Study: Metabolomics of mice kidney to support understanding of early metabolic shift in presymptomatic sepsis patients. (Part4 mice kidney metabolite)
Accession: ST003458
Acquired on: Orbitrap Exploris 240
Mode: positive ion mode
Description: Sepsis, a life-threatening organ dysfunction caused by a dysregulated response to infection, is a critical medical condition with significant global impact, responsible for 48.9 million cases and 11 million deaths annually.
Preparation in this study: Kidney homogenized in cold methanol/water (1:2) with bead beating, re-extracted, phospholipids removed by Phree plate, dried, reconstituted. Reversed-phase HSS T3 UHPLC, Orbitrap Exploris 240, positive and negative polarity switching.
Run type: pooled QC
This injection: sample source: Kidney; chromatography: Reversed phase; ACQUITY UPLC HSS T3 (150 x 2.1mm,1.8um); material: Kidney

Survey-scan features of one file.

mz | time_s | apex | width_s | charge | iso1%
660.372 | 427 | 5.0e5 | 3 | - | -
655.972 | 427 | 4.9e5 | 3 | - | -
748.720 | 427 | 4.8e5 | 3 | - | -
838.773 | 427 | 4.5e5 | 3 | - | -
838.104 | 427 | 4.5e5 | 3 | - | -
186.112 | 427 | 4.3e5 | 3 | - | -
167.107 | 427 | 4.1e5 | 5 | - | -
804.573 | 427 | 3.7e5 | 5 | - | -
241.204 | 427 | 2.1e6 | 3 | - | -
146.117 | 427 | 1.9e6 | 5 | - | -
777.019 | 427 | 1.8e6 | 3 | - | -
971.022 | 427 | 1.7e6 | 3 | - | -
970.771 | 427 | 1.6e6 | 3 | 2 | 101
777.219 | 427 | 1.3e6 | 3 | - | -
776.818 | 427 | 1.3e6 | 4 | - | -
777.421 | 427 | 1.2e6 | 6 | - | -
698.907 | 427 | 1.0e6 | 3 | - | -
770.430 | 427 | 9.7e5 | 5 | - | -
970.520 | 427 | 8.5e5 | 3 | 1 | 92
752.677 | 427 | 7.7e5 | 3 | - | -
647.684 | 427 | 6.4e5 | 3 | - | -
481.400 | 427 | 6.1e5 | 3 | - | -
776.618 | 427 | 5.8e5 | 3 | 1 | 71
544.317 | 427 | 5.5e5 | 3 | - | -
647.516 | 427 | 4.9e5 | 3 | - | -
629.334 | 427 | 4.8e5 | 4 | - | -
796.107 | 427 | 4.1e5 | 3 | 3 | 133
753.180 | 427 | 3.0e5 | 5 | - | -
894.892 | 428 | 2.0e6 | 3 | - | -
507.318 | 428 | 2.0e6 | 3 | - | -
894.692 | 428 | 1.9e6 | 3 | - | -
894.491 | 428 | 1.8e6 | 3 | - | -
845.918 | 428 | 1.7e6 | 3 | 2 | 113
564.281 | 428 | 1.5e6 | 3 | 3 | 109
852.693 | 428 | 1.2e6 | 3 | 2 | 58
821.207 | 428 | 1.1e6 | 3 | 1 | 73
745.410 | 428 | 1.0e6 | 3 | 1 | 57
895.092 | 428 | 1.0e6 | 3 | - | -
533.341 | 428 | 7.6e5 | 3 | 2 | 59
297.158 | 428 | 7.0e5 | 5 | - | -
539.378 | 428 | 6.9e5 | 3 | - | -
852.441 | 428 | 6.6e5 | 3 | 2 | 152
682.355 | 428 | 5.9e5 | 3 | - | -
752.428 | 428 | 4.5e5 | 3 | - | -
856.906 | 428 | 4.3e5 | 3 | - | -
227.175 | 428 | 3.3e5 | 5 | - | -
84.960 | 428 | 2.5e5 | 93 | - | -
821.459 | 429 | 2.1e6 | 3 | 2 | 64
821.709 | 429 | 2.1e6 | 3 | - | -
807.454 | 429 | 1.7e6 | 3 | - | -
529.300 | 429 | 1.5e6 | 3 | 1 | 31
807.202 | 429 | 1.4e6 | 3 | 2 | 76
638.690 | 429 | 1.1e6 | 3 | 3 | 78
894.291 | 429 | 8.1e5 | 3 | - | -
627.690 | 429 | 7.1e5 | 3 | - | -
229.143 | 429 | 5.1e5 | 3 | - | -
335.134 | 429 | 4.9e5 | 3 | - | -
301.162 | 429 | 4.9e5 | 3 | - | -
219.138 | 429 | 4.8e5 | 3 | - | -
673.386 | 429 | 4.4e5 | 6 | - | -
628.356 | 429 | 4.2e5 | 3 | - | -
724.402 | 429 | 4.2e5 | 4 | - | -
888.484 | 429 | 3.4e5 | 7 | - | -
712.381 | 429 | 3.2e5 | 5 | - | -
429.307 | 429 | 3.1e5 | 5 | - | -
767.412 | 429 | 2.5e5 | 4 | - | -
697.898 | 429 | 1.6e6 | 3 | 2 | 57
698.148 | 429 | 1.5e6 | 3 | 2 | 50
764.633 | 429 | 1.3e6 | 3 | 3 | 96
697.648 | 429 | 1.0e6 | 3 | - | -
806.952 | 429 | 9.2e5 | 3 | - | -
229.227 | 429 | 8.7e5 | 3 | - | -
675.266 | 429 | 7.4e5 | 3 | 2 | 91
860.464 | 429 | 6.6e5 | 3 | - | -
844.460 | 429 | 6.0e5 | 2 | - | -
757.130 | 429 | 5.0e5 | 3 | - | -
844.080 | 429 | 5.0e5 | 3 | - | -
112.039 | 429 | 2.6e5 | 100 | - | -
168.138 | 429 | 2.6e5 | 3 | - | -
764.856 | 430 | 1.8e6 | 3 | - | -
764.745 | 430 | 1.5e6 | 4 | - | -
688.471 | 430 | 1.3e6 | 3 | - | -
750.407 | 430 | 1.3e6 | 3 | - | -
675.567 | 430 | 1.2e6 | 3 | - | -
688.371 | 430 | 1.1e6 | 3 | - | -
675.467 | 430 | 1.1e6 | 3 | - | -
750.295 | 430 | 1.0e6 | 3 | 3 | 125
675.667 | 430 | 9.6e5 | 3 | - | -
688.271 | 430 | 9.4e5 | 4 | 2 | 42
705.648 | 430 | 9.0e5 | 3 | - | -
688.672 | 430 | 9.0e5 | 3 | - | -
844.207 | 430 | 8.7e5 | 3 | - | -
765.079 | 430 | 8.7e5 | 3 | - | -
675.368 | 430 | 8.5e5 | 3 | - | -
688.572 | 430 | 7.9e5 | 3 | - | -
823.089 | 430 | 7.8e5 | 3 | - | -
750.740 | 430 | 7.1e5 | 3 | - | -
750.183 | 430 | 6.8e5 | 3 | 3 | 191
374.229 | 430 | 6.8e5 | 3 | - | -
860.337 | 430 | 6.7e5 | 3 | - | -
536.342 | 430 | 6.1e5 | 3 | - | -
860.211 | 430 | 5.7e5 | 3 | - | -
844.333 | 430 | 5.5e5 | 3 | - | -
756.880 | 430 | 5.5e5 | 3 | - | -
577.368 | 430 | 5.4e5 | 3 | - | -
765.188 | 430 | 5.3e5 | 3 | - | -
455.739 | 430 | 4.7e5 | 3 | - | -
705.936 | 430 | 4.1e5 | 3 | - | -
321.131 | 430 | 3.9e5 | 3 | - | -
169.122 | 430 | 3.7e5 | 5 | - | -
863.980 | 430 | 3.5e5 | 4 | - | -
173.117 | 430 | 2.4e5 | 3 | - | -
834.442 | 431 | 1.4e6 | 3 | 2 | 83
378.239 | 431 | 1.2e6 | 3 | - | -
647.849 | 431 | 9.2e5 | 3 | - | -
865.474 | 431 | 8.8e5 | 3 | 3 | 114
648.100 | 431 | 8.2e5 | 3 | - | -
705.792 | 431 | 8.0e5 | 3 | - | -
777.309 | 431 | 7.4e5 | 3 | - | -
822.923 | 431 | 6.7e5 | 3 | 3 | 112
151.112 | 431 | 6.0e5 | 5 | - | -
699.781 | 431 | 5.8e5 | 3 | - | -
358.270 | 431 | 5.7e5 | 7 | - | -
107.085 | 431 | 5.7e5 | 5 | - | -
973.498 | 431 | 5.5e5 | 3 | - | -
705.507 | 431 | 5.5e5 | 3 | - | -
599.381 | 431 | 5.5e5 | 3 | - | -
863.466 | 431 | 5.4e5 | 10 | - | -
823.423 | 431 | 5.3e5 | 3 | - | -
223.130 | 431 | 5.3e5 | 4 | - | -
688.170 | 431 | 5.2e5 | 3 | - | -
860.086 | 431 | 4.9e5 | 3 | 2 | 73
811.247 | 431 | 4.8e5 | 3 | - | -
845.430 | 431 | 3.8e5 | 3 | - | -
973.700 | 431 | 3.2e5 | 4 | - | -
81.070 | 431 | 3.1e5 | 3 | - | -
777.756 | 431 | 3.1e5 | 3 | - | -
874.473 | 431 | 3.0e5 | 3 | - | -
752.961 | 431 | 2.5e5 | 3 | - | -
830.254 | 431 | 2.4e5 | 5 | - | -
137.096 | 431 | 2.3e5 | 3 | - | -
366.237 | 431 | 9.8e5 | 3 | - | -
701.152 | 431 | 7.3e5 | 3 | - | -
109.101 | 431 | 7.2e5 | 4 | - | -
195.099 | 431 | 6.9e5 | 3 | - | -
699.880 | 431 | 6.2e5 | 3 | - | -
777.195 | 431 | 5.4e5 | 3 | 3 | 99
794.853 | 431 | 4.6e5 | 3 | - | -
699.579 | 431 | 4.1e5 | 3 | - | -
811.082 | 431 | 4.0e5 | 3 | 3 | 177
680.385 | 431 | 3.7e5 | 3 | - | -
736.891 | 431 | 3.2e5 | 3 | - | -
830.458 | 431 | 2.6e5 | 5 | - | -
777.090 | 431 | 2.5e5 | 5 | - | -
672.785 | 432 | 2.0e6 | 3 | - | -
839.977 | 432 | 1.7e6 | 3 | 1 | 62
672.183 | 432 | 1.4e6 | 3 | - | -
701.404 | 432 | 1.2e6 | 3 | - | -
677.366 | 432 | 1.2e6 | 3 | 1 | 45
701.653 | 432 | 1.1e6 | 3 | - | -
843.222 | 432 | 9.2e5 | 3 | - | -
672.985 | 432 | 8.9e5 | 3 | - | -
726.516 | 432 | 8.6e5 | 3 | - | -
789.875 | 432 | 8.3e5 | 3 | 3 | 78
711.088 | 432 | 8.2e5 | 3 | - | -
842.972 | 432 | 7.9e5 | 3 | - | -
790.096 | 432 | 7.1e5 | 3 | - | -
710.989 | 432 | 7.1e5 | 5 | - | -
560.487 | 432 | 6.8e5 | 3 | 3 | 61
710.888 | 432 | 6.4e5 | 2 | - | -
699.348 | 432 | 6.4e5 | 3 | 3 | 118
560.655 | 432 | 6.2e5 | 3 | - | -
415.292 | 432 | 6.1e5 | 3 | - | -
845.722 | 432 | 5.2e5 | 3 | - | -
711.189 | 432 | 5.0e5 | 4 | - | -
842.721 | 432 | 5.0e5 | 3 | - | -
727.089 | 432 | 4.8e5 | 2 | - | -
710.791 | 432 | 4.2e5 | 5 | - | -
789.653 | 432 | 3.0e5 | 5 | 3 | 212
686.591 | 433 | 1.5e6 | 3 | - | -
857.986 | 433 | 1.3e6 | 3 | 2 | 76
847.600 | 433 | 1.1e6 | 3 | - | -
726.802 | 433 | 1.1e6 | 3 | - | -
726.660 | 433 | 1.1e6 | 3 | - | -
686.791 | 433 | 1.1e6 | 3 | - | -
847.432 | 433 | 8.8e5 | 3 | 3 | 128
847.935 | 433 | 8.1e5 | 3 | - | -
857.736 | 433 | 7.9e5 | 3 | 1 | 62
726.945 | 433 | 7.8e5 | 3 | - | -
686.992 | 433 | 7.6e5 | 3 | - | -
588.830 | 433 | 7.5e5 | 3 | 2 | 70
686.391 | 433 | 7.3e5 | 3 | - | -
619.845 | 433 | 5.0e5 | 2 | - | -
572.327 | 433 | 3.7e5 | 3 | - | -
687.192 | 433 | 3.5e5 | 3 | - | -
273.167 | 433 | 3.5e5 | 4 | - | -
636.076 | 433 | 3.2e5 | 3 | - | -
698.746 | 433 | 3.1e5 | 3 | - | -
330.239 | 433 | 2.8e5 | 4 | - | -
756.629 | 433 | 1.8e6 | 4 | - | -
